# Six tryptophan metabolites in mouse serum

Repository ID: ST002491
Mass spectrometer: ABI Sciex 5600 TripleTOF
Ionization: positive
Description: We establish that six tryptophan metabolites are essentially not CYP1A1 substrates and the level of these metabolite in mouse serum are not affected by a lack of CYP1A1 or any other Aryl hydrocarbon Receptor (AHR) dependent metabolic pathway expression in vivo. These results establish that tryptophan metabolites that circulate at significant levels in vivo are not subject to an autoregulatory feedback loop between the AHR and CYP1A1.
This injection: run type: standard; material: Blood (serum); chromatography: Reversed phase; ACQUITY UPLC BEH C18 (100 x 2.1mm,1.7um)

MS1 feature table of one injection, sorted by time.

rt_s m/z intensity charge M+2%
1010 319.160 1.3e3 - -
1013 760.583 3.9e5 - -
1013 782.564 2.3e4 - -
1013 784.577 7.6e3 2 -
1013 478.328 5.3e3 1 -
1013 799.605 3.1e3 1 -
1013 813.678 2.8e3 - -
1013 753.557 1.8e3 - -
1013 531.383 1.8e3 - -
1013 848.604 1.6e3 - -
1013 882.485 1.5e3 - -
1013 377.325 1.3e3 - -
1013 421.355 1.2e3 - -
1015 819.863 2.9e3 - -
1015 818.856 2.3e3 - -
1015 828.600 1.8e3 - -
1015 820.580 1.8e3 2 -
1015 770.567 1.7e3 - -
1018 811.663 1.3e4 - -
1018 443.333 6.9e3 - -
1018 399.307 4.2e3 1 -
1018 487.358 3.0e3 - -
1018 821.615 2.1e3 - -
1018 797.086 1.4e3 - -
1018 808.069 1.3e3 - -
1018 363.162 1.3e3 - -
1018 446.771 1.1e3 - -
1021 783.568 1.2e4 - -
1021 826.561 2.7e3 - -
1021 827.561 2.5e3 1 -
1021 795.599 2.1e3 - -
1021 809.090 1.6e3 - -
1021 816.621 1.6e3 - -
1021 821.632 1.5e3 - -
1021 745.594 1.5e3 - -
1021 759.570 1.4e3 - -
1023 842.401 4.9e3 - -
1023 256.263 2.0e3 - -
1023 752.560 1.7e3 - -
1023 772.585 1.5e3 - -
